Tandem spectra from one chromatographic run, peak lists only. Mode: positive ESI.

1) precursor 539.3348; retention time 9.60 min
strong (>30%): 539.3337
medium (5-30%): 135.0777 305.1653 520.4837
weak (<5%): 107.0495 306.1682

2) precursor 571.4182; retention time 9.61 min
strong (>30%): 571.4189
medium (5-30%): 305.1618

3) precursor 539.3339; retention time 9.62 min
strong (>30%): 539.3347
medium (5-30%): 264.2716 305.1584
weak (<5%): 135.0805 305.6690 371.2138 387.3498 520.5048 537.3390

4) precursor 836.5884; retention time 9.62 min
strong (>30%): 216.1415 219.1740 249.1468 305.2100 836.5927
medium (5-30%): 135.0823 147.0789 163.1109 172.1101 175.0770 220.1792 233.1848 277.2149 565.3548

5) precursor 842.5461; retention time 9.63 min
strong (>30%): 842.5419
medium (5-30%): 97.0650 115.0794 159.0991 231.1603 233.1695 269.1841 310.2017 376.2677 453.2981 491.3145 501.2986 651.4065 840.5270

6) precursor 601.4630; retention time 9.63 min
strong (>30%): 601.4636
medium (5-30%): 155.1067 598.3919 599.4523
weak (<5%): 175.1366 593.3973

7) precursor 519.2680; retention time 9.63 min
strong (>30%): 311.2918 516.3663 519.2664
medium (5-30%): 170.0930 212.1392 213.0882 223.0704 239.1411 281.1166 283.1714 295.1319 369.2015 505.4132 517.3674

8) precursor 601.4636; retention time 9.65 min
strong (>30%): 601.4618
medium (5-30%): 401.2945 599.3909
weak (<5%): 177.1212

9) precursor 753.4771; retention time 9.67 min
strong (>30%): 537.3387 563.3546 753.4763
medium (5-30%): 117.0905 216.1433 217.1419 218.1395 493.4610 538.3413 539.3517 540.3470 564.3599 565.3589
weak (<5%): 751.5020

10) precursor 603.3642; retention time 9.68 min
strong (>30%): 601.4627 603.3654
medium (5-30%): 175.1315 305.2095 601.3523 601.4058
weak (<5%): 449.2614

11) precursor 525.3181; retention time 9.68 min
strong (>30%): 525.3197
medium (5-30%): 149.0196 270.2484 311.2950 358.2063 377.3033 522.5933 523.3178 523.6018

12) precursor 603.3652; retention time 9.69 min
strong (>30%): 601.4639 603.3671
medium (5-30%): 600.4261 601.3457
weak (<5%): 292.1887 397.2409 401.2897 434.2449 543.3275 547.2648

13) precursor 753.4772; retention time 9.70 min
strong (>30%): 537.3387 563.3503 753.4773
medium (5-30%): 115.0749 175.1369 216.1404 217.1397 218.1418 233.1760 319.2310 538.3432 564.3576 749.5607 751.5016

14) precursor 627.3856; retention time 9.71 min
strong (>30%): 627.3852
medium (5-30%): 157.1286 158.1235 201.0893 233.1696 235.1618 239.0999 243.1528 503.3029 572.3154
weak (<5%): 226.9882 625.3739

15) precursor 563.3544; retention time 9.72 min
strong (>30%): 563.3555
medium (5-30%): 561.3506 561.4066
weak (<5%): 255.1890 310.3084 311.2974

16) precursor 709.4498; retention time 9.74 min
strong (>30%): 493.3112 519.3249 709.4509
medium (5-30%): 147.1009 157.1053 216.1418 217.1456 218.1383 219.1422 489.3098 494.3136 520.3292 521.3275 707.5750

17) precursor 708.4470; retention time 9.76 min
strong (>30%): 493.3124 708.4468
medium (5-30%): 216.1406 217.1441 218.1365 494.3137 519.3286 520.3312
weak (<5%): 135.0798 219.1411 257.2274 266.1796 521.3331 704.5436

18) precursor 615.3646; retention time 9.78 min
strong (>30%): 615.3635
medium (5-30%): 329.2398
weak (<5%): 449.2529 450.2657

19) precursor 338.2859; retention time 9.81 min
strong (>30%): 134.0975 338.2868
medium (5-30%): 266.1906 267.1982
weak (<5%): 106.0652 135.0997 252.1744 268.1999 280.2063 282.2230

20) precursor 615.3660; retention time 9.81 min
strong (>30%): 615.3669
weak (<5%): 170.0899 338.2781 401.2917 402.2758 449.2602 521.3131 559.3146 578.1342 613.4231

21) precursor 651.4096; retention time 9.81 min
strong (>30%): 651.4069
medium (5-30%): 338.2843 595.3481 596.3511 649.5129
weak (<5%): 233.1754 521.2701 539.2839

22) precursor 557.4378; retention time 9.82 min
strong (>30%): 557.4374
weak (<5%): 116.0669

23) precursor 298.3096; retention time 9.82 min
strong (>30%): 298.3112
medium (5-30%): 257.2480

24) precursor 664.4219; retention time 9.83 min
strong (>30%): 449.2874 664.4225
medium (5-30%): 216.1427 217.1449 218.1401 450.2911 475.3037 476.3061
weak (<5%): 338.2780 450.3573 451.2917 477.3036 604.4238 661.5158

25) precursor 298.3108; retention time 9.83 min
strong (>30%): 298.3104
medium (5-30%): 257.2493

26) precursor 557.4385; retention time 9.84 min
strong (>30%): 557.4388
weak (<5%): 129.0680 307.2205 309.2514 447.2897 555.3472

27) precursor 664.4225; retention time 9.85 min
strong (>30%): 449.2867 475.3037 664.4218
medium (5-30%): 135.0799 216.1428 217.1447 218.1384 450.2950 476.3094
weak (<5%): 117.0960 389.2484 447.2786 451.2956 604.4109

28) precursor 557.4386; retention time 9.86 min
strong (>30%): 557.4403
weak (<5%): 141.0686 143.0919 143.1591 147.1114 233.1841 271.2204 307.2252 309.2430 413.2596 467.3935 541.4201

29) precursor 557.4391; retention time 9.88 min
strong (>30%): 557.4396
weak (<5%): 131.0854 165.1096 309.2464 317.1505

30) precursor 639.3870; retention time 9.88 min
strong (>30%): 639.3870
medium (5-30%): 216.1414 583.3187
weak (<5%): 165.0586 584.3303 623.5349

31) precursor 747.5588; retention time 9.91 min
strong (>30%): 747.5595
medium (5-30%): 101.0608 174.1273 216.1425 217.1394 245.1628 331.2084 335.2443 401.2472 563.3759 621.4214 743.4783 744.5992 745.4172

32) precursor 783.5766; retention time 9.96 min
strong (>30%): 393.2993 413.2669
medium (5-30%): 301.1407 394.3019 414.2701
weak (<5%): 281.1721 302.1464 395.3036 415.2730

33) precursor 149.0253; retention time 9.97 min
strong (>30%): 149.0237
medium (5-30%): 121.0289
weak (<5%): 93.0336 122.0342

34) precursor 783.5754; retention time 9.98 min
strong (>30%): 393.2988 413.2671
medium (5-30%): 301.1417 394.3013 414.2700
weak (<5%): 171.0030 189.0164 281.1760 302.1434 395.3038 415.2711

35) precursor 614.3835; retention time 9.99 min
strong (>30%): 263.0581 319.0092 344.9908 372.1848 457.1172 614.3836
medium (5-30%): 149.0247 265.0492 291.0872 301.0034 337.0217 346.9874 458.1220 569.2408

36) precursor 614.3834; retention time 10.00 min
strong (>30%): 105.0346 149.0223 249.0394 263.0584 316.1219 319.0101 344.9881 569.2401 614.3829
medium (5-30%): 216.1423 311.1228 345.9922 372.1831 373.1894

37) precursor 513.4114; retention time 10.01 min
strong (>30%): 513.4127
medium (5-30%): 123.0901 124.0881 125.0857 149.0234 413.2674
weak (<5%): 125.0691 279.1584 489.8038 511.4080

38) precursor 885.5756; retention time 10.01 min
strong (>30%): 413.2646 494.5654 495.2978 496.3029
medium (5-30%): 155.1042 161.1181 277.2017 286.9699 301.1410 414.2705 491.3071 495.5693 609.2745 737.5096

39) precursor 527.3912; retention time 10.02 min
strong (>30%): 527.3926
medium (5-30%): 413.2597 525.3775
weak (<5%): 161.0923 467.3662 524.6131

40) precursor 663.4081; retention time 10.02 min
strong (>30%): 660.5089 663.4077
medium (5-30%): 135.0814 607.3508 659.5038 660.8463 661.4514 661.5087
weak (<5%): 216.1420 217.1483 441.3137 449.2908 475.3074 608.3476

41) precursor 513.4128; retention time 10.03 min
strong (>30%): 513.4125
medium (5-30%): 124.0869 125.0819 149.0237 413.2645
weak (<5%): 123.0905 511.3894

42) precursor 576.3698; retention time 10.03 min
strong (>30%): 361.2356 576.3697
medium (5-30%): 216.1404 362.2379 387.2503 558.5229
weak (<5%): 141.0665 160.0837 171.0787 186.0758 218.1359 388.2574 389.2577

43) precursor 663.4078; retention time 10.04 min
strong (>30%): 660.5099 663.4072
medium (5-30%): 449.2826 607.3394 608.3459 659.5073 661.4491 661.5146
weak (<5%): 161.1159 274.0862 413.2658 475.3070 549.3568 621.4042

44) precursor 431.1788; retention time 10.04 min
strong (>30%): 431.1794
medium (5-30%): 109.1031 415.1493 416.1545 429.2792
weak (<5%): 401.1281

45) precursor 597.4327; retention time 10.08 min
strong (>30%): 597.4343
weak (<5%): 157.1029 171.0821 223.0742 236.2359 315.1302 372.1791 375.2092 413.2678 414.2596 446.2464 447.2480 594.4858 595.7241

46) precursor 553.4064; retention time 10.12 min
strong (>30%): 553.4078
medium (5-30%): 165.1096 166.0948 399.0904 413.2603 550.6309
weak (<5%): 216.1452

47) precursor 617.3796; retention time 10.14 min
strong (>30%): 615.3658 615.4796 617.3784
medium (5-30%): 216.1413 225.0874 323.1363
weak (<5%): 161.0897 226.1088 397.2018

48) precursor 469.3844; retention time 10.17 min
strong (>30%): 469.3850
medium (5-30%): 413.2708 427.2958 466.5359 467.5396
weak (<5%): 453.3563

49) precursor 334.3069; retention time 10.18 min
strong (>30%): 334.3083

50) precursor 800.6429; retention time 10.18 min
strong (>30%): 413.2667
medium (5-30%): 149.0229 301.1408 414.2694
weak (<5%): 171.0038 189.0159 302.1439 391.2838 415.2703 800.6464

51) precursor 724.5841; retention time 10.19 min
strong (>30%): 413.2652 414.2706
medium (5-30%): 301.1418 334.3075 415.2716
weak (<5%): 166.0980 171.0034 189.0176 219.1589 233.1750 266.1681 302.1471 375.2335 555.3616

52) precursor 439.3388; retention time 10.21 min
strong (>30%): 439.3400
medium (5-30%): 105.0339 149.0260 150.0252 192.0877 250.0672 360.3210 361.3245 437.3647
weak (<5%): 380.2972 397.2842

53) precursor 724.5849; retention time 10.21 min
strong (>30%): 413.2662
medium (5-30%): 301.1408 337.1060 414.2697 415.2708
weak (<5%): 115.0762 160.1097 171.0013 291.1869 334.3083 346.2319 416.2725 519.3217 722.4375

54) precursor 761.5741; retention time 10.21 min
strong (>30%): 413.2647 761.5758
medium (5-30%): 157.1055 173.1153 208.1355 237.1585 393.2989 447.2957 535.3458 607.4089 679.4748 737.5016 759.4404 759.5145

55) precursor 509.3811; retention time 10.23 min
strong (>30%): 509.3806
medium (5-30%): 239.1488 491.4297 492.4306
weak (<5%): 133.0860 153.1614 157.1005 172.1133 195.1232 341.3387 489.8019 491.5146 493.4311 506.4230

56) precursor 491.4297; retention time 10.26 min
strong (>30%): 413.2657
medium (5-30%): 282.2275 301.1473 414.2701 415.2757 491.4296
weak (<5%): 283.2200

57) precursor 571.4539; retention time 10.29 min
strong (>30%): 299.2200 571.4537
medium (5-30%): 129.0687 187.0985 229.1229 300.2253 423.2245 424.2306 497.3076 569.3284
weak (<5%): 169.0868 557.4061

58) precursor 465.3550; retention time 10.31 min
strong (>30%): 465.3541
medium (5-30%): 195.1201 447.4039 448.4052
weak (<5%): 133.0864 177.1161 385.2458 449.3286

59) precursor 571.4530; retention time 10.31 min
strong (>30%): 299.2211 571.4537
medium (5-30%): 111.0428 300.2249 423.2349
weak (<5%): 101.0655 119.0845 129.0704 131.0820 135.0766 187.0979 216.1476 498.3132

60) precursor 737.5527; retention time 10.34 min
strong (>30%): 737.5514
medium (5-30%): 101.0776 117.0885 157.1179 173.1174 219.1605 221.1390 254.1009 316.1968 389.2514 403.3750 447.2839 550.3856 724.4757

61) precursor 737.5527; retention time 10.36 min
strong (>30%): 737.5540
medium (5-30%): 143.1037 147.1026 157.1212 175.1349 243.1572 324.2184 375.2259 460.2967 533.3374 549.3665 563.3799 651.4317 721.4741

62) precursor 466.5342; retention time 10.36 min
strong (>30%): 466.5335
medium (5-30%): 464.2050

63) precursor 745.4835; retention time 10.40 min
strong (>30%): 299.2216 485.3105 745.4805
medium (5-30%): 169.0865 187.0968 263.0517 300.2258 373.1872 475.3152 491.2635 495.2924 549.3571 563.3731 593.3922

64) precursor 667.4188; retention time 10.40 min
strong (>30%): 667.4189
medium (5-30%): 117.0887 237.1544 244.1616 273.1785 389.2549 433.2791 447.2806 503.3137 537.2825 611.3535 619.4142 621.4177 665.5222

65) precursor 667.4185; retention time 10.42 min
strong (>30%): 667.4202
medium (5-30%): 175.1344 292.1084 304.1287 360.1921 395.1376 418.2064 437.1766 447.2897 492.3315 505.3335 563.3820 611.3533 664.4510

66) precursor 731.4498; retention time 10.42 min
strong (>30%): 731.4473
medium (5-30%): 183.1033 186.1233 511.2715 549.3603 607.3953 729.4377
weak (<5%): 147.1020 433.2800 447.2873 503.3112 602.4539 649.4188 665.4466

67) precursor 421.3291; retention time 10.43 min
strong (>30%): 421.3296
medium (5-30%): 127.1443 149.0226 150.0301

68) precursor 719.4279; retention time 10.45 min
strong (>30%): 719.4290
medium (5-30%): 505.3371 607.3945 679.4559 717.5488
weak (<5%): 161.1156 241.1403 430.7727 453.2879 489.3294 491.3194 533.3452 621.4393 717.4364

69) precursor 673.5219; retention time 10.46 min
strong (>30%): 673.5218
medium (5-30%): 172.0958 254.1002 255.1013 265.2719 299.2017 373.2326 503.3027 505.3282 671.4973
weak (<5%): 266.1759 549.3704 563.3749 670.4453

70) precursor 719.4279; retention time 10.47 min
strong (>30%): 717.5485 719.4285
medium (5-30%): 115.0718 208.1368 233.1758 411.2867 499.2417 517.3441 577.8649 620.4210 664.3676 679.4615 716.8217 716.9514

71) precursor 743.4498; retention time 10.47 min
strong (>30%): 743.4503
medium (5-30%): 121.0974 208.1353 219.1603 233.1881 299.2201 311.2544 446.2841 491.2624 504.3289 563.3762 593.3880 607.3995 723.4941

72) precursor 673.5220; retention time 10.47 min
strong (>30%): 673.5219
medium (5-30%): 167.1261 172.0985 491.3244 503.3109 503.3624 549.3626 665.4310 670.4196 671.4913
weak (<5%): 254.1019 276.1327 343.3222 447.2965

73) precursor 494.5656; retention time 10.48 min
strong (>30%): 494.5661
medium (5-30%): 244.9730

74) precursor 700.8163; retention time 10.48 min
strong (>30%): 115.0773 155.0701 173.0816 173.1189 175.1339 205.1077 257.2119 389.2548 445.2181 505.3330 564.3854 607.3956 621.4182 698.4519

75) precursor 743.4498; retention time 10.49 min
strong (>30%): 743.4514
medium (5-30%): 173.1174 219.1552 244.1679 267.9386 299.2229 446.2869 491.3203 549.3599 621.4161 651.4254 666.4467 687.3856 723.4838

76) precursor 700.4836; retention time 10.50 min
strong (>30%): 155.0725 205.1082 257.2123 287.1828 389.2473 445.2160 505.3368 563.3745 621.4183 700.4866
medium (5-30%): 447.2946 549.3534 550.3682 665.4462

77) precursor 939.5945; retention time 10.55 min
strong (>30%): 939.5961
medium (5-30%): 157.1214 219.1708 415.1755 416.1773 471.2383 472.2379 527.2992 563.2274 693.3037 699.2732 935.6373 936.6418 937.5845

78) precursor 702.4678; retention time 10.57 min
strong (>30%): 117.0925 186.1214 214.1489 445.2171 491.3217 535.3616 611.3714 612.3790
medium (5-30%): 173.1158 205.1050 257.2088 406.2665 446.1198 621.4091

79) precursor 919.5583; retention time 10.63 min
strong (>30%): 591.2616 592.2624 919.5608
medium (5-30%): 476.2605 477.2625 503.2450 504.2487 531.2391 532.2444 559.2321 560.2394 659.2878 660.2917 677.2990

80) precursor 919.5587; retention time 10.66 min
strong (>30%): 591.2615 592.2624 919.5577
medium (5-30%): 477.2617 503.2452 531.2373 532.2449 559.2325 560.2402 593.2648 659.2853 660.2870 677.2963 678.2972

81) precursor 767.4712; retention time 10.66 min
strong (>30%): 765.4783 767.4717
medium (5-30%): 173.1170 219.1564 389.2542 419.2615 433.2790 467.2593 518.3328 580.3715 598.4086 709.4646 723.4863 761.5434

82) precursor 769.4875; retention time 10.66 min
strong (>30%): 767.4730 769.4873
medium (5-30%): 175.1347 375.2354 389.2471 433.2737 447.2916 505.3270 549.3563 564.3793 607.3965 709.4724 737.5046 766.4821

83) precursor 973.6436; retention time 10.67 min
strong (>30%): 973.6448
medium (5-30%): 117.0888 227.1994 228.2019 237.1738 607.4119 651.4326
weak (<5%): 115.0729 161.1169 970.6916 971.6741

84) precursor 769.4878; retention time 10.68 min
strong (>30%): 767.4716 769.4861
medium (5-30%): 117.0908 161.1172 175.1325 219.1600 505.3290 561.3521 593.3903 607.4069 621.4145 651.4302 665.4430 766.4803

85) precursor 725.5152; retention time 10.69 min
strong (>30%): 725.5153
medium (5-30%): 173.1371 175.1328 179.1142 186.1235 505.3362 528.3768 535.3525 607.4032 651.4365 665.4374 709.4754 721.4850 722.4763

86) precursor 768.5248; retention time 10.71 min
strong (>30%): 117.0906 155.1060 161.1149 175.1335 205.1495 491.3198 504.3179 607.4003 635.4110 695.4465 709.4868 723.4850 765.4884 766.4811

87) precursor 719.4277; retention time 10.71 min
strong (>30%): 719.4234
medium (5-30%): 175.1334 179.1129 295.2007 331.2133 389.2516 433.2770 447.2903 607.4001 621.4223 629.3427 630.3459 665.4457 680.4710

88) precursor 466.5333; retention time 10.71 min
strong (>30%): 466.5350
medium (5-30%): 243.2800

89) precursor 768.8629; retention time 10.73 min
strong (>30%): 115.0745 219.1586 285.2394 375.2357 447.2971 503.3191 547.3538 563.3729 607.4005 608.4091 621.4180 709.4708 765.4692 768.8558

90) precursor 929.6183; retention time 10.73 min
strong (>30%): 929.6170
medium (5-30%): 97.0632 101.0592 117.0915 175.1332 233.1772 273.2191 379.2615 549.3643 637.4172 709.4675 825.5467 925.6563 926.6784

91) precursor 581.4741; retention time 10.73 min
strong (>30%): 581.4731
medium (5-30%): 566.5483 579.5251
weak (<5%): 299.2194

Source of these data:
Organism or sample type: Cyanobacteria
Acquired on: maXis
Dataset: Cyanobacteria Plate 32 33 34
